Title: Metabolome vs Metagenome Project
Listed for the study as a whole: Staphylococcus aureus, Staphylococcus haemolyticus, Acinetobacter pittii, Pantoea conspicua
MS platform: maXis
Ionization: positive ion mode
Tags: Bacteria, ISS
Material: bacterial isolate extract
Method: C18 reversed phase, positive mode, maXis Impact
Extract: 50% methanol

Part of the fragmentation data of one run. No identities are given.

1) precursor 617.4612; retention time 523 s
ProductMz: 124.080, 167.996, 191.081, 221.142, 237.103, 261.111, 290.950, 315.186, 331.957, 361.327, 385.225, 450.692, 519.191, 540.003, 558.004, 594.664, 614.573, 617.460
Relative: 3, 3, 2, 2, 2, 2, 2, 2, 2, 2, 2, 2, 2, 3, 2, 2, 2, 100

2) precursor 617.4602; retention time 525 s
ProductMz: 80.055, 117.088, 174.040, 219.060, 240.920, 255.240, 312.213, 319.228, 321.240, 331.953, 339.211, 346.241, 415.963, 451.309, 554.687, 558.009, 600.934, 617.459
Relative: 17, 13, 11, 11, 11, 14, 12, 11, 12, 18, 14, 11, 14, 14, 12, 12, 14, 100

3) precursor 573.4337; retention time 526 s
ProductMz: 172.115, 233.222, 253.053, 260.161, 273.141, 285.295, 301.138, 301.213, 315.230, 383.767, 398.002, 400.871, 425.202, 445.458, 449.280, 510.342, 571.813, 573.434
Relative: 2, 2, 2, 3, 2, 2, 4, 3, 3, 2, 2, 3, 2, 2, 3, 2, 3, 100

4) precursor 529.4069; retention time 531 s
ProductMz: 80.947, 155.015, 202.041, 210.096, 230.083, 239.080, 251.139, 253.138, 260.185, 272.129, 306.349, 329.866, 343.220, 362.748, 475.973, 486.334, 489.275, 529.405
Relative: 5, 6, 5, 5, 5, 6, 6, 6, 5, 5, 6, 5, 6, 5, 6, 7, 6, 100

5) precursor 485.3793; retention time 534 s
ProductMz: 106.095, 153.093, 177.095, 178.136, 184.888, 184.988, 188.067, 228.238, 256.263, 279.186, 300.077, 301.145, 321.133, 356.138, 426.094, 462.410, 482.322, 485.380
Relative: 6, 6, 5, 5, 7, 5, 6, 6, 10, 5, 5, 5, 5, 5, 5, 5, 5, 100

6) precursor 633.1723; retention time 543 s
ProductMz: 109.101, 117.096, 173.108, 223.073, 225.057, 226.958, 240.925, 281.049, 283.054, 289.014, 305.251, 329.258, 355.070, 357.090, 438.814, 582.425, 631.439, 633.171
Relative: 9, 10, 8, 13, 9, 10, 9, 9, 10, 8, 14, 20, 9, 12, 10, 8, 11, 100

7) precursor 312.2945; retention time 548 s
ProductMz: 83.023, 88.065, 91.043, 98.094, 102.080, 107.055, 111.068, 116.092, 133.060, 142.111, 149.056, 158.131, 175.096, 200.178, 237.102, 270.242, 298.023, 312.295
Relative: 7, 11, 8, 7, 11, 6, 6, 6, 7, 6, 7, 6, 7, 9, 6, 6, 10, 100

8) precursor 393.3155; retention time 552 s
ProductMz: 123.088, 133.105, 149.030, 150.034, 156.017, 163.082, 167.038, 177.135, 177.172, 232.983, 244.082, 281.182, 308.130, 344.213, 349.248, 379.322, 391.233, 393.321
Relative: 9, 8, 100, 19, 9, 9, 11, 9, 7, 7, 8, 15, 8, 8, 7, 11, 22, 29

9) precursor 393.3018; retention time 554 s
ProductMz: 100.044, 103.866, 119.050, 131.088, 140.068, 149.026, 150.028, 167.037, 233.087, 236.114, 251.058, 279.158, 282.163, 349.237, 391.203, 391.259, 391.296, 393.302
Relative: 5, 4, 6, 4, 4, 100, 12, 5, 4, 4, 5, 6, 5, 7, 7, 5, 6, 30

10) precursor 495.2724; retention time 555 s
ProductMz: 168.028, 171.056, 184.017, 198.962, 235.790, 242.275, 269.136, 271.823, 329.048, 331.012, 405.786, 416.691, 455.274, 476.729, 477.163, 492.336, 493.736, 495.272
Relative: 3, 3, 3, 3, 4, 3, 3, 3, 3, 4, 3, 3, 3, 3, 3, 3, 3, 100

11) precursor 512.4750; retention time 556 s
ProductMz: 88.070, 102.084, 109.096, 136.064, 164.937, 184.880, 221.035, 228.223, 238.094, 255.211, 256.249, 257.250, 258.253, 274.257, 283.247, 284.252, 311.282, 512.473
Relative: 13, 11, 9, 9, 9, 12, 8, 21, 10, 9, 100, 11, 11, 28, 94, 22, 16, 48

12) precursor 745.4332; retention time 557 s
ProductMz: 117.079, 124.068, 131.075, 146.082, 175.120, 194.987, 195.990, 215.118, 233.156, 313.162, 467.260, 496.290, 551.454, 552.452, 553.475, 573.438, 743.359, 745.433
Relative: 6, 5, 6, 7, 5, 100, 8, 4, 4, 5, 4, 5, 29, 5, 6, 5, 4, 13
